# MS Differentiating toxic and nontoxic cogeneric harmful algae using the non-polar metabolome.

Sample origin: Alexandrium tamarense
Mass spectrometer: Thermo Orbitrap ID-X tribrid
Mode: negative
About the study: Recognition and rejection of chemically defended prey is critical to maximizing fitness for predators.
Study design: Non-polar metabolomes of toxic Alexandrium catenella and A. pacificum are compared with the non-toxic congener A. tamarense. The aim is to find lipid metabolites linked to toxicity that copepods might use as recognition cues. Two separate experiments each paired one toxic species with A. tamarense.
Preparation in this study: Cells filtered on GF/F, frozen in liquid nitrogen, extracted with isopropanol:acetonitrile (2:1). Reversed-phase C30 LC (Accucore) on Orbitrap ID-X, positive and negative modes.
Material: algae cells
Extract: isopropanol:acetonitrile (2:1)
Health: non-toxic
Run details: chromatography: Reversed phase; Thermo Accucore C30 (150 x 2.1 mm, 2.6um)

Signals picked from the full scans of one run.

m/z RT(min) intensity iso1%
1124.660 4.81 4.3e5 74
917.544 4.81 3.2e5 60
820.317 4.81 3.2e5 27
345.104 4.81 1.5e5 -
529.427 4.81 1.4e5 -
923.525 4.82 1.3e5 48
821.545 4.83 1.9e5 46
626.492 4.83 1.7e5 46
637.461 4.84 3.1e5 39
513.457 4.84 1.8e5 -
566.478 4.84 1.5e5 38
1067.647 4.84 1.1e5 67
704.508 4.85 2.5e5 38
750.498 4.85 1.8e5 52
591.471 4.85 1.2e5 -
950.673 4.88 1.9e5 67
835.594 4.89 5.6e5 43
248.961 4.89 1.7e5 -
212.911 4.89 1.6e5 -
747.589 4.89 1.1e5 -
259.002 4.90 1.4e5 -
487.020 4.90 1.2e5 -
218.989 4.90 1.0e5 -
423.007 4.91 1.4e5 -
291.008 4.91 1.3e5 -
200.859 4.91 1.2e5 -
601.029 4.91 1.0e5 -
830.555 4.92 2.2e5 41
989.469 4.92 1.4e5 55
582.510 4.92 1.2e5 51
192.989 4.92 1.2e5 -
967.508 4.93 6.3e5 72
692.508 4.93 4.6e5 38
1013.550 4.93 4.5e5 94
606.510 4.93 4.1e5 34
995.539 4.93 3.9e5 72
1107.703 4.93 3.3e5 65
738.498 4.93 2.8e5 42
750.529 4.93 2.7e5 35
913.498 4.93 1.6e5 46
641.511 4.93 1.4e5 49
596.481 4.93 1.4e5 -
159.975 4.94 5.2e5 -
933.539 4.94 2.3e5 65
578.515 4.94 1.9e5 48
844.532 4.94 1.2e5 49
987.534 4.95 5.2e5 78
877.512 4.95 2.5e5 58
156.981 4.95 2.5e5 -
991.631 4.95 2.2e5 62
739.516 4.95 1.6e5 57
1069.663 4.95 1.3e5 77
1027.565 4.95 1.1e5 58
652.484 4.96 2.4e5 -
816.576 4.96 1.8e5 44
455.014 4.96 1.6e5 -
838.642 4.96 1.5e5 49
960.678 4.96 1.2e5 54
983.539 4.97 5.6e5 80
939.539 4.97 1.6e5 -
513.457 4.97 1.2e5 38
981.524 4.98 2.3e5 78
1024.566 4.98 1.8e5 72
1285.763 4.98 1.0e5 85
1051.602 4.99 3.5e5 77
957.524 4.99 3.4e5 77
1606.129 4.99 2.7e5 125
1007.576 4.99 1.2e5 59
860.519 4.99 1.1e5 -
1054.663 4.99 1.0e5 37
1628.110 4.99 1.0e5 142
953.529 4.99 1.0e5 71
156.066 5.00 1.2e5 -
700.492 5.01 5.1e5 41
690.463 5.01 3.2e5 39
580.494 5.01 3.0e5 44
1011.571 5.01 2.9e5 74
938.536 5.01 2.8e5 -
637.461 5.01 1.8e5 36
650.536 5.01 1.6e5 34
405.017 5.01 1.5e5 -
467.014 5.01 1.0e5 -
1000.537 5.02 3.7e5 26
341.004 5.02 1.7e5 -
842.592 5.02 1.5e5 70
799.558 5.02 1.5e5 49
768.480 5.03 2.9e5 54
1151.762 5.03 1.4e5 77
999.534 5.04 5.1e5 -
814.470 5.04 2.1e5 -
1001.540 5.04 1.3e5 -
1091.708 5.05 1.4e5 65
323.013 5.05 1.3e5 -
1069.663 5.06 2.1e5 67
814.560 5.06 1.9e5 44
742.539 5.06 1.7e5 52
299.099 5.07 3.4e5 11
988.710 5.07 2.0e5 55
617.482 5.07 1.3e5 38
1013.550 5.07 1.2e5 -
449.023 5.07 1.1e5 -
703.496 5.08 1.7e5 64
469.030 5.08 1.2e5 -
771.483 5.08 1.1e5 36
677.584 5.09 4.5e5 42
1005.683 5.09 1.8e5 65
1053.660 5.09 1.4e5 -
787.558 5.10 5.3e5 57
855.545 5.10 1.7e5 43
997.519 5.11 1.4e5 67
1173.292 5.12 4.9e5 110
662.536 5.12 2.1e5 35
437.023 5.12 1.2e5 -
776.514 5.12 1.1e5 35
1005.635 5.13 2.8e5 63
801.565 5.13 1.9e5 -
730.524 5.13 1.6e5 52
716.524 5.13 1.4e5 46
973.718 5.13 1.4e5 -
972.715 5.13 1.3e5 -
505.011 5.13 1.0e5 -
981.524 5.14 5.4e5 72
693.579 5.14 1.5e5 33
639.484 5.14 1.4e5 46
355.019 5.15 1.5e5 -
844.608 5.15 3.4e5 51
248.961 5.15 1.1e5 -
451.039 5.16 1.0e5 -
1080.697 5.17 2.2e5 62
387.026 5.17 1.2e5 -
805.668 5.19 2.6e5 58
652.513 5.19 2.4e5 38
698.503 5.20 1.9e5 42
308.998 5.20 1.6e5 -
753.555 5.21 3.4e5 48
831.572 5.21 3.2e5 52
613.331 5.21 3.0e5 73
817.504 5.21 1.7e5 43
853.554 5.21 1.5e5 58
1249.652 5.21 1.2e5 85
877.562 5.21 1.1e5 -
785.566 5.22 6.3e5 60
695.504 5.22 5.8e5 43
1436.166 5.22 1.9e5 96
511.485 5.22 1.6e5 -
574.497 5.22 1.1e5 -
649.513 5.23 4.1e5 47
642.531 5.23 2.2e5 37
411.384 5.23 2.1e5 -
1254.108 5.23 1.4e5 -
620.526 5.23 1.2e5 -
571.497 5.24 4.1e5 40
1018.661 5.24 3.8e5 73
844.571 5.24 2.2e5 50
293.176 5.24 2.2e5 -
749.534 5.24 2.1e5 40
731.594 5.24 2.1e5 38
638.536 5.24 1.9e5 48
598.516 5.24 1.4e5 -
665.500 5.24 1.3e5 -
1623.254 5.24 1.1e5 91
1626.109 5.25 5.4e5 124
983.539 5.25 4.4e5 95
1253.974 5.25 4.3e5 76
635.489 5.25 3.4e5 -
1023.447 5.25 2.9e5 52
1279.972 5.25 1.6e5 106
1035.643 5.25 1.5e5 93
1252.976 5.25 1.4e5 -
662.536 5.25 1.3e5 -
940.645 5.25 1.2e5 -
801.565 5.25 1.2e5 -
986.558 5.25 1.2e5 73
667.515 5.25 1.1e5 -
1026.552 5.25 1.1e5 -
1976.189 5.26 3.8e5 50
747.484 5.27 3.5e5 47
826.569 5.27 2.7e5 -
1542.025 5.27 1.3e5 108
967.508 5.27 1.2e5 -
1089.505 5.27 1.3e5 -
170.833 5.27 1.3e5 -
1838.067 5.28 4.0e5 -
1684.083 5.28 2.3e5 153
1931.052 5.28 2.1e5 -
793.474 5.28 1.4e5 -
1050.547 5.28 1.4e5 -
1699.094 5.28 1.3e5 137
970.518 5.29 6.5e5 -
1859.206 5.29 3.4e5 159
1065.512 5.29 2.2e5 -
168.836 5.29 1.2e5 -
696.486 5.29 1.2e5 -
1849.038 5.29 1.2e5 -
1037.533 5.30 1.4e5 -
1025.522 5.30 1.3e5 -
938.504 5.30 1.3e5 -
1836.063 5.31 4.5e5 119
1932.055 5.31 1.4e5 -
827.573 5.31 1.3e5 -
1930.045 5.31 1.1e5 -
1839.067 5.32 3.5e5 -
1041.509 5.32 2.0e5 42
997.519 5.32 2.0e5 -
1053.455 5.32 2.0e5 86
951.514 5.32 1.8e5 -
764.581 5.32 1.7e5 45
1794.098 5.32 1.3e5 -
937.555 5.32 1.1e5 -
173.435 5.33 2.9e5 -
945.203 5.33 2.2e5 -
1027.494 5.33 2.1e5 -
961.962 5.33 1.8e5 -
946.193 5.33 1.3e5 -
962.979 5.33 1.3e5 -
173.436 5.34 3.7e5 -
1024.518 5.34 2.4e5 -
192.989 5.34 1.4e5 -
487.020 5.34 1.0e5 -
994.634 5.35 1.9e5 90
952.518 5.35 1.8e5 -
1066.515 5.35 1.6e5 -
998.522 5.35 1.5e5 -
1069.667 5.35 1.0e5 -
1008.535 5.36 2.2e5 92
1028.496 5.36 2.1e5 -
1634.161 5.36 1.4e5 99
1517.059 5.37 1.8e5 94
884.564 5.38 3.1e5 57
722.503 5.38 1.5e5 73
664.309 5.38 1.3e5 -
627.540 5.39 1.3e5 -
570.510 5.39 1.2e5 -
905.652 5.39 1.2e5 -
900.658 5.39 6.3e5 54
799.483 5.39 5.3e5 49
1741.105 5.39 4.3e5 118
675.476 5.39 2.2e5 -
800.626 5.39 2.2e5 -
775.558 5.39 1.6e5 -
844.608 5.39 1.4e5 -
598.497 5.39 1.3e5 -
1832.041 5.39 1.2e5 165
1908.065 5.40 5.3e5 114
968.540 5.40 4.1e5 -
1086.504 5.40 2.8e5 -
929.493 5.40 2.3e5 63
159.975 5.40 1.6e5 -
1098.520 5.40 1.4e5 -
616.507 5.40 1.3e5 -
843.490 5.40 1.2e5 56
925.510 5.40 1.2e5 -
986.514 5.41 5.6e5 74
991.506 5.41 4.3e5 81
1848.045 5.41 3.5e5 129
626.536 5.41 2.7e5 -
1870.057 5.41 2.1e5 71
985.545 5.42 4.8e5 -
1851.035 5.42 2.6e5 74
1040.514 5.42 2.3e5 -
685.505 5.42 1.7e5 -
1082.510 5.42 1.3e5 -
676.479 5.42 1.3e5 -
1917.036 5.43 1.6e5 -
1087.507 5.43 1.6e5 -
1014.516 5.43 1.3e5 -
777.510 5.43 1.1e5 -
895.505 5.43 1.1e5 -
1013.514 5.43 1.0e5 -
791.545 5.44 5.3e5 40
924.519 5.44 1.6e5 43
1868.053 5.44 1.6e5 -
170.833 5.44 1.4e5 -
975.533 5.44 1.2e5 -
172.830 5.44 1.1e5 -
1085.506 5.45 5.9e5 -
1039.518 5.45 5.8e5 -
986.540 5.45 2.0e5 39
923.504 5.45 1.4e5 77
818.564 5.45 1.4e5 74
1082.745 5.45 1.1e5 -
1158.756 5.45 1.1e5 -
1892.070 5.46 5.0e5 158
691.599 5.46 3.1e5 44
1636.048 5.46 3.1e5 107
728.515 5.46 2.9e5 -
1838.062 5.46 2.7e5 145
467.284 5.46 2.5e5 28
797.500 5.46 1.8e5 -
719.483 5.46 1.3e5 -
1027.512 5.46 1.2e5 96
999.534 5.47 2.2e5 80
981.522 5.47 1.8e5 85
923.516 5.47 1.1e5 -
869.561 5.48 3.8e5 69
1059.494 5.48 1.7e5 -
1081.523 5.48 1.4e5 81
957.516 5.48 1.4e5 -
755.528 5.49 3.6e5 59
1289.905 5.49 1.6e5 84
1082.774 5.49 1.5e5 72
1051.527 5.49 1.5e5 80
200.859 5.49 1.1e5 -
1236.899 5.49 1.1e5 -
825.498 5.50 2.3e5 59
1035.532 5.50 2.2e5 -
1876.039 5.50 1.4e5 172
837.568 5.50 1.1e5 46
633.557 5.51 1.7e5 39
1273.874 5.51 1.3e5 107
1011.571 5.51 1.2e5 78
798.503 5.51 1.2e5 -
1060.496 5.51 1.1e5 -
1019.501 5.51 2.1e5 73
823.515 5.51 1.6e5 -
827.539 5.52 1.1e5 65
341.004 5.53 1.5e5 -
423.007 5.55 1.7e5 -
259.002 5.55 1.5e5 -
323.013 5.55 1.2e5 -
212.911 5.55 1.0e5 -
844.595 5.56 1.2e5 -
1765.952 5.56 1.1e5 -
1036.535 5.57 2.1e5 30
884.564 5.57 1.7e5 64
405.017 5.57 1.2e5 -
469.030 5.57 1.2e5 -
473.005 5.57 1.1e5 -
451.002 5.57 1.0e5 -
1009.555 5.58 2.2e5 73
345.104 5.58 1.7e5 -
391.001 5.58 1.3e5 -
455.014 5.58 1.3e5 -
419.032 5.58 1.2e5 -
799.582 5.58 1.0e5 -
697.468 5.59 5.5e5 44
299.099 5.59 3.1e5 -
789.565 5.59 2.6e5 54
628.484 5.59 2.5e5 -
293.176 5.59 1.8e5 -
291.008 5.59 1.6e5 -
696.471 5.59 1.5e5 -
373.010 5.59 1.4e5 -
955.535 5.59 1.4e5 -
759.488 5.59 1.4e5 -
487.020 5.59 1.1e5 -
241.011 5.59 1.1e5 -
248.961 5.59 1.1e5 -
691.500 5.60 4.9e5 36
745.610 5.60 2.6e5 69
645.495 5.60 1.8e5 32
971.566 5.60 1.7e5 -
308.998 5.60 1.4e5 -
1153.942 5.60 1.2e5 -
1088.664 5.61 1.9e5 79
787.594 5.61 1.3e5 60
387.026 5.61 1.1e5 -
519.027 5.61 1.1e5 -
583.038 5.62 1.0e5 -
610.541 5.63 1.3e5 48
1066.667 5.64 1.0e5 72
942.661 5.65 3.6e5 70
1928.367 5.65 1.3e5 111
847.538 5.67 1.6e5 60
682.563 5.68 4.6e5 44
1006.002 5.69 3.1e5 74
759.626 5.69 1.1e5 46
593.487 5.70 6.5e5 47
830.592 5.70 5.9e5 47
655.496 5.70 4.8e5 36
654.500 5.70 1.3e5 -
537.018 5.70 1.1e5 -
1464.042 5.71 6.4e5 95
639.477 5.71 6.3e5 28
515.472 5.71 5.2e5 26
1247.311 5.71 4.5e5 96
591.404 5.71 4.5e5 31
595.541 5.71 2.4e5 40
542.492 5.71 2.1e5 -
355.019 5.71 1.4e5 -
565.405 5.72 4.7e5 39
845.588 5.72 3.1e5 -
767.571 5.72 2.9e5 37
547.399 5.72 2.6e5 -
564.408 5.72 2.6e5 -
590.408 5.72 1.9e5 29
521.399 5.72 1.4e5 38
891.578 5.73 3.0e5 76
159.975 5.73 1.3e5 -
848.348 5.74 3.8e5 51
1891.232 5.74 2.2e5 157
1832.050 5.75 4.2e5 138
1038.546 5.75 1.7e5 -
1081.560 5.75 1.4e5 -
982.530 5.75 1.2e5 -
1718.146 5.75 1.0e5 -
1000.529 5.75 6.0e5 77
1054.529 5.75 4.7e5 -
1991.072 5.75 3.2e5 -
1101.521 5.75 2.5e5 -
